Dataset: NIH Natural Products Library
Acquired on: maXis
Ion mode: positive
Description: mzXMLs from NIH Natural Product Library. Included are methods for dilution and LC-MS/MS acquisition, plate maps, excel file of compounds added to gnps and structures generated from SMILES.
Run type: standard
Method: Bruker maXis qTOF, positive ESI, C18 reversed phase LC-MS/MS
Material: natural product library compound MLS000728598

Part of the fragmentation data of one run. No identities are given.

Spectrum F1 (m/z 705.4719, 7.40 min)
major [25-100%]: [598.743	588.419	526.763	517.349	488.888	465.288	397.178	385.181	374.836	372.808	372.163	345.227	339.915	270.208	265.961	257.196	227.958	226.953	200.860	184.886	173.076	158.959]

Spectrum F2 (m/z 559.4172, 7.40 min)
major [25-100%]: [559.420]
minor [0-25%]: [557.434	557.381	525.352	520.428	514.501	514.352	512.805	497.360	472.152	469.341	447.347	373.246	371.978	330.025	321.154	308.900	306.903	285.262	240.928	184.886	182.900]

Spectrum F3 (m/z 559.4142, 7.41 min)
major [25-100%]: [559.418]
minor [0-25%]: [557.381	557.071	556.380	535.284	529.338	518.346	507.272	501.319	484.558	449.011	448.885	365.961	348.786	348.760	347.219	301.217	239.142	228.891	223.096	182.198	174.138]

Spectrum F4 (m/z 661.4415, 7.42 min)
major [25-100%]: [615.312	602.406	560.510	558.344	521.359	499.382	482.283	463.169	439.209	430.919	415.775	385.183	371.173	315.275	264.927	261.160	253.881	240.900	226.944	222.804	155.960	120.006]

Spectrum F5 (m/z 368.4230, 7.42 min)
major [25-100%]: [368.426]
minor [0-25%]: [366.159	342.731	322.308	312.148	309.187	282.305	268.261	255.240	184.884	172.974	172.911	142.943	135.142	135.101	135.043	114.843	106.070]

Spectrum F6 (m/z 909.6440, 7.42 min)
major [25-100%]: [909.647	881.933	794.486	774.501	577.305	527.768	402.147	303.891]
minor [0-25%]: [901.015	898.113	827.500	823.543	703.719	521.318	371.038	357.151	307.011	301.360	278.940	268.962	243.937	133.089]

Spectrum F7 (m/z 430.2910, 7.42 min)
major [25-100%]: [428.682	428.339	428.221	427.322	416.462	410.702	365.131	354.148	349.236	318.158	314.837	312.297	311.312	311.273	292.202	247.841	185.136	169.119	121.097]
minor [0-25%]: [428.377	424.739	348.392]

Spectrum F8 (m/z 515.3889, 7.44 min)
major [25-100%]: [515.394]
minor [0-25%]: [477.439	470.536	451.292	423.502	406.273	405.728	404.218	301.208	258.241	251.098	242.850	239.233	213.946	202.177	197.084	184.032	148.020	135.004	132.979	115.908	103.985]

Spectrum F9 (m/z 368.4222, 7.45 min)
major [25-100%]: [368.423]
minor [0-25%]: [366.388	366.224	351.337	305.990	290.971	248.214	198.111	185.027	133.977	133.087]

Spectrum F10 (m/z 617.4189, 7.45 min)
major [25-100%]: [617.424	615.338	184.884]
minor [0-25%]: [615.599	529.370	521.373	469.354	428.213	418.231	409.139	397.333	383.280	373.020	349.199	331.183	308.908	259.134	242.856	236.996	232.738	219.107	183.089]

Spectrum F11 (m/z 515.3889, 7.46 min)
major [25-100%]: [515.390	266.221	266.150	265.122]
minor [0-25%]: [513.409	513.360	513.184	498.351	483.950	451.266	411.146	388.248	382.805	370.196	362.338	272.063	235.787	203.898	148.927	148.078	118.000	115.022]

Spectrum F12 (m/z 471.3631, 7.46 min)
major [25-100%]: [471.365	172.110]
minor [0-25%]: [469.298	434.040	429.285	415.309	413.883	397.023	373.039	358.220	345.271	341.131	313.944	287.873	250.058	221.236	184.883	134.115	132.080	129.987	116.054	105.068]

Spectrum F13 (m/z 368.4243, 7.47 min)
major [25-100%]: [368.421	365.409	352.330	327.730	292.988	289.256	184.889	159.107	145.105]
minor [0-25%]: [353.171	228.202	155.086	149.134	142.163]

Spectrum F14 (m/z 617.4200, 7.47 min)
major [25-100%]: [617.422	615.554	598.695	584.376	503.313	436.756	367.196	359.061	354.886	314.107	309.345	298.196	291.016	275.184	242.971	225.878	203.120	192.089	184.887	175.030	157.088	141.128]

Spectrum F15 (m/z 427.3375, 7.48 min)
major [25-100%]: [427.341	311.293]
minor [0-25%]: [419.905	407.281	384.337	380.390	358.145	358.077	324.328	301.201	293.234	276.119	249.162	226.968	212.055	196.104	189.012]

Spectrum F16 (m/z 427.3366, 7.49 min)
major [25-100%]: [427.338]
minor [0-25%]: [423.478	415.224	389.304	367.974	311.289	303.087	266.959	253.127	242.094	185.887	184.887	182.035	109.094]

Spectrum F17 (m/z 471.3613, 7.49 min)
major [25-100%]: [471.363]
minor [0-25%]: [469.415	469.335	453.315	426.313	370.299	362.202	362.175	283.256	256.826	250.052	231.855	210.906	193.161	184.884	173.113	172.118	148.100	135.036	134.138	123.140	116.048]

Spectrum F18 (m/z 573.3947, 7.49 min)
major [25-100%]: [573.399]
minor [0-25%]: [571.444	570.868	570.426	570.369	513.153	472.248	438.326	393.206	380.965	371.169	339.207	314.975	306.840	304.189	249.926	200.866	193.051	192.076	154.062	131.021	129.989]

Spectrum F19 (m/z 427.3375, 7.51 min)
major [25-100%]: [427.339]
minor [0-25%]: [425.296	353.250	337.953	312.036	311.290	309.268	309.202	308.677	304.682	276.073	251.811	200.060	169.088	158.972	155.071	153.016]

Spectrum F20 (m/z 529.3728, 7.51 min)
major [25-100%]: [529.371]
minor [0-25%]: [527.312	496.833	480.837	475.992	470.351	451.212	418.186	409.316	395.225	342.256	314.064	271.282	268.164	262.919	254.208	184.889	142.933	140.139	133.974	124.116	106.951]

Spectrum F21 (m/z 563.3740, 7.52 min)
major [25-100%]: [563.379	561.397	560.529	560.406	560.374	476.344	282.275	230.935	226.953	158.979	135.001]
minor [0-25%]: [542.469	524.933	457.665	369.208	356.320	342.993	330.883	284.839	220.937	139.076	114.869]

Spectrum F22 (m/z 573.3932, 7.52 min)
major [25-100%]: [571.510	569.480	537.479	476.361	464.318	451.723	441.314	385.235	377.430	377.268	371.158	363.813	302.145	301.218	278.260	243.129	184.889	162.903	129.987]

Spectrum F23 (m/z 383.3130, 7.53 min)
major [25-100%]: [383.315	355.122	269.201	255.154	178.999]
minor [0-25%]: [323.162	288.129	241.747]

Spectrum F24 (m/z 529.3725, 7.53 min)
major [25-100%]: [529.372	527.365	526.296	346.778	281.910	266.159	184.887	140.149]
minor [0-25%]: [526.365	525.302	523.633	487.322	486.351	483.367	451.046	441.159	406.730	369.820	359.226	342.260	148.966	123.117]

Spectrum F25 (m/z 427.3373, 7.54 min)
major [25-100%]: [427.338	425.371	398.197	390.278	383.868	367.210	356.113	311.300	243.070	241.107	209.881	123.076	103.013]
minor [0-25%]: [311.343	245.939]

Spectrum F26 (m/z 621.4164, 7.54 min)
major [25-100%]: [621.422	619.471	619.430	618.505	618.395	583.687	538.290	416.713	410.161	387.703	311.287	309.345	299.941	255.237	251.126	231.173	207.133	184.894	140.073	133.988	129.991	123.082]

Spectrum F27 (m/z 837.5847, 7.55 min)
major [25-100%]: [837.585]
minor [0-25%]: [834.510	771.501	763.017	481.190	463.797	451.401	450.167	430.914	411.783	363.934	362.929	314.180	311.298	301.214	289.100	256.969	226.950	223.090	194.119	164.911	123.921]

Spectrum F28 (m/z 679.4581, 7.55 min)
major [25-100%]: [679.460	677.525	677.454	511.341	339.287	226.956	221.167]
minor [0-25%]: [677.655	676.472	643.477	631.962	630.747	619.372	613.082	430.282	375.391	350.200	346.792	327.394	270.977	269.877	249.008]

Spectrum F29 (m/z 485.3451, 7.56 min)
major [25-100%]: [485.346]
minor [0-25%]: [483.371	478.121	457.447	413.259	387.417	375.680	373.223	367.149	366.273	364.267	302.812	301.142	292.167	279.160	276.069	253.142	216.923	209.152	173.076	144.102	107.966]

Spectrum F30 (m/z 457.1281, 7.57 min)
major [25-100%]: [455.317	455.198	396.143	353.118	172.111	166.158	150.984	133.086]
minor [0-25%]: [371.245	286.035	245.743	173.960]

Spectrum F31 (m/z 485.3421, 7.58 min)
major [25-100%]: [485.341	371.245	365.272	364.276	325.165	293.172	291.226	252.080	242.091	176.788]
minor [0-25%]: [483.485	433.235	408.257	385.246	382.687	378.362	295.973	292.177	262.132	252.880	159.952	140.149]

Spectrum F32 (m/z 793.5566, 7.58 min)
major [25-100%]: [793.558	437.167	391.041	370.670	294.889	135.001	129.986]
minor [0-25%]: [758.428	717.609	633.038	404.758	374.701	350.852	334.822	320.871	314.177	269.859	264.218	252.956	252.880	237.084	235.018]

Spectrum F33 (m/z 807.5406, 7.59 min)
major [25-100%]: [618.461	539.709	538.397	498.115	489.297	461.184	441.293	436.240	425.109	402.283	381.299	375.017	364.892	357.135	334.167	304.845	294.926	265.948	261.083	237.097	158.967	142.940]

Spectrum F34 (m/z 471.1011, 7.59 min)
major [25-100%]: [469.372	424.325	386.289	374.358	287.036	286.049	280.872	184.892	172.117	128.135	116.055]
minor [0-25%]: [457.319	327.085	284.157	182.884	178.096	174.112	116.152]

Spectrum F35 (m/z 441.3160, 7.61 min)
major [25-100%]: [441.321	401.305]
minor [0-25%]: [438.237	399.286	390.738	382.707	371.161	351.213	341.329	325.273	316.226	258.722	252.111	236.986	207.042	178.044	145.102]

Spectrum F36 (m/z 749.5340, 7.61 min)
major [25-100%]: [749.533]
minor [0-25%]: [747.510	746.433	726.165	720.448	559.351	537.395	531.253	413.263	376.023	344.129	277.871	238.997	226.956	217.108	189.023	184.884	171.060	166.988	138.125	130.009	128.951]

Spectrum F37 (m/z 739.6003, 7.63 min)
major [25-100%]: [381.298]
minor [0-25%]: [737.586	737.500	669.612	627.388	525.329	503.303	399.199	398.901	386.238	385.236	385.176	384.207	382.302	381.812	380.467	363.073	302.747	226.952	225.110	133.089	107.962]

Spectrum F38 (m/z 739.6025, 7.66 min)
major [25-100%]: [737.506	737.246	386.247	385.227	367.070	259.016	209.198	159.970]
minor [0-25%]: [736.403	699.597	669.556	633.450	503.362	385.183	382.289	307.161	295.994	291.879	268.963	226.944	187.004	158.969]

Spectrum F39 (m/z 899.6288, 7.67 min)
major [25-100%]: [538.399	537.395]
minor [0-25%]: [897.563	733.312	591.364	541.403	540.575	539.398	537.322	512.954	503.197	459.937	453.171	392.815	388.845	385.233	381.303	359.136	299.952	287.138	255.202	226.952]

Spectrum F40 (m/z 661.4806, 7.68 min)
major [25-100%]: [661.487]
minor [0-25%]: [657.907	655.117	593.355	592.327	534.585	509.808	491.329	472.118	412.293	349.299	336.814	329.237	320.848	295.214	252.877	213.111	184.892	181.946	142.964	134.999	119.086]

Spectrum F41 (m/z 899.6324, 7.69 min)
major [25-100%]: [538.408	537.396]
minor [0-25%]: [897.578	895.614	879.495	583.871	540.412	539.400	534.857	531.580	529.457	387.171	383.311	363.920	341.311	317.194	309.188	285.884	283.259	266.972	236.136	226.950]

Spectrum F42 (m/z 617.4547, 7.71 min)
major [25-100%]: [617.460	577.340	242.960	240.964]
minor [0-25%]: [588.806	582.333	579.328	578.337	573.343	557.306	551.430	303.067	256.906	241.961	232.993	222.955	219.870	198.941	186.953	180.943	168.941	100.109]

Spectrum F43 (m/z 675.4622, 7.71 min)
major [25-100%]: [675.469	673.719	673.440	644.933	549.697	537.395	447.309	317.208	135.092	129.988]
minor [0-25%]: [673.487	672.640	672.426	628.770	600.371	586.375	538.394	519.348	453.527	332.115	331.140	315.183]

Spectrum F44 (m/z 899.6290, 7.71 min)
major [25-100%]: [539.410	538.396	537.394]
minor [0-25%]: [897.638	897.560	896.621	895.610	831.553	818.536	621.519	540.321	538.467	537.225	424.966	412.127	389.850	385.179	320.281	317.254	248.864	242.847	158.972]

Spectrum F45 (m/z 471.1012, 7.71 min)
major [25-100%]: [471.107	469.277	416.397	287.036	205.987	184.889	173.119	172.116	118.043	117.049	116.051	108.076	95.074]
minor [0-25%]: [469.375	447.023	307.109	285.175	239.879	236.016	232.975	217.163	137.049]

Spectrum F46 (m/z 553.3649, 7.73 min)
major [25-100%]: [551.633	551.412	551.348	551.332	550.621	550.379	517.337	387.339	357.223	319.926	313.183	312.296	305.841	299.349	298.362	282.004	266.982	249.106	216.920	185.079	184.887	144.083]

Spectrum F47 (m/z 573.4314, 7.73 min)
major [25-100%]: [573.439]
minor [0-25%]: [571.406	571.325	570.854	553.938	527.280	501.386	461.275	443.483	420.816	390.122	385.196	381.299	371.162	333.204	321.855	309.888	305.357	240.959	222.992	168.941	161.102]

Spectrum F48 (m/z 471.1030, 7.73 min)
major [25-100%]: [173.120	172.115	116.054]
minor [0-25%]: [313.180	288.036	270.025	269.025	234.039	223.063	204.874	201.866	184.895	174.110	171.887	164.914	158.962	154.129	152.950	128.148	117.055	116.086	106.992]

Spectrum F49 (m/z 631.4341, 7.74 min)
major [25-100%]: [631.441]
minor [0-25%]: [629.434	628.406	616.399	461.287	458.287	438.768	414.288	394.328	377.063	376.194	335.213	268.986	268.138	251.098	242.968	233.090	226.948	225.039	189.086	184.895	97.064]

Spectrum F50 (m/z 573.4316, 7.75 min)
major [25-100%]: [573.438	240.958]
minor [0-25%]: [570.387	566.250	562.397	541.334	513.085	505.132	451.304	372.163	372.128	371.158	358.096	347.791	312.282	301.225	243.946	232.131	220.092	184.881	134.971	131.001]

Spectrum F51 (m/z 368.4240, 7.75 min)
major [25-100%]: [325.331	324.326	312.324	308.271	240.264	238.244	184.889	142.952	135.043	133.089	95.085]

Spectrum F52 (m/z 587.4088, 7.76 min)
major [25-100%]: [587.412]
minor [0-25%]: [585.401	584.884	584.378	553.329	545.361	543.814	507.806	504.032	484.379	460.343	381.276	353.126	350.163	309.324	282.298	247.218	228.052	175.030	164.924	123.113	121.062]

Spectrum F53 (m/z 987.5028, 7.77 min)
major [25-100%]: [473.104	472.108	471.106	172.115]
minor [0-25%]: [537.395	476.105	475.097	474.106	452.726	397.158	380.464	288.036	286.039	270.026	269.029	268.028	174.114	173.116	143.887	128.143	116.053	115.867]

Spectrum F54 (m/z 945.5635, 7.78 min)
major [25-100%]: [538.396	537.395	431.165	227.079	226.954]
minor [0-25%]: [943.696	879.612	589.363	539.398	536.441	529.260	433.170	381.303	369.204	318.169	245.126	245.088	229.078	172.120	158.015	148.022	129.987]

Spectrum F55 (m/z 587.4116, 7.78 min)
major [25-100%]: [587.413	184.914]
minor [0-25%]: [584.915	568.487	556.352	554.874	545.379	501.800	453.845	385.183	310.308	309.327	282.298	281.292	276.824	275.914	250.748	243.927	242.850	191.929	182.908	161.026]

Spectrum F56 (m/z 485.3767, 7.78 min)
major [25-100%]: [485.382]
minor [0-25%]: [483.306	483.074	447.309	447.275	440.240	428.781	417.238	404.842	401.118	359.792	359.260	323.015	319.018	307.841	279.852	185.149	163.078	115.895	102.090]

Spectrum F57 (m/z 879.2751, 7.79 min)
major [25-100%]: [473.104	471.106	172.116]
minor [0-25%]: [634.372	538.389	537.385	475.150	475.098	474.103	472.111	291.919	288.030	286.032	268.027	208.080	174.114	173.897	173.121	158.958	151.021	128.141	116.053]

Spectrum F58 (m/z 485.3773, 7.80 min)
major [25-100%]: [485.383]
minor [0-25%]: [483.853	483.459	483.210	482.291	474.066	471.331	461.843	444.313	443.252	438.250	416.279	371.165	319.861	301.145	277.105	238.045	190.072	177.021	155.059	154.967]

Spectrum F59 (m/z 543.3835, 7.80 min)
major [25-100%]: [543.384	540.389]
minor [0-25%]: [540.843	539.492	515.988	507.151	467.489	433.749	341.252	306.986	297.279	260.305	220.999	213.149	208.020	190.982	189.056	188.919	186.919	182.940	178.901	164.922]

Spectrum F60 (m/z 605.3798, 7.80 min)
major [25-100%]: [603.550	603.444	537.395]
minor [0-25%]: [603.390	539.375	538.453	538.402	537.465	533.122	530.172	523.761	462.998	385.832	331.129	309.166	308.072	265.950	248.057	241.923	226.956	198.988	184.102]

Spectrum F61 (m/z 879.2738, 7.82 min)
major [25-100%]: [473.104	471.106	172.115]
minor [0-25%]: [573.333	539.414	537.395	475.094	474.105	472.107	390.845	364.135	287.039	286.035	268.026	226.951	221.153	173.122	160.902	128.144	118.052	117.051	116.054]

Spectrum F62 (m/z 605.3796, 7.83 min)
major [25-100%]: [538.399	537.394]
minor [0-25%]: [603.512	603.458	603.404	574.368	568.373	550.285	540.380	538.656	536.081	490.279	489.997	464.700	436.718	377.229	370.206	333.818	324.330	252.889	203.043	178.999]

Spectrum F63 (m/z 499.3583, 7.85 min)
major [25-100%]: [499.355	329.107	140.031]
minor [0-25%]: [497.839	454.349	384.227	356.098	342.267	304.262	263.148	252.886	252.861	237.127	224.966	209.071	184.889	165.123	158.150	156.136	126.972	117.096	109.100]
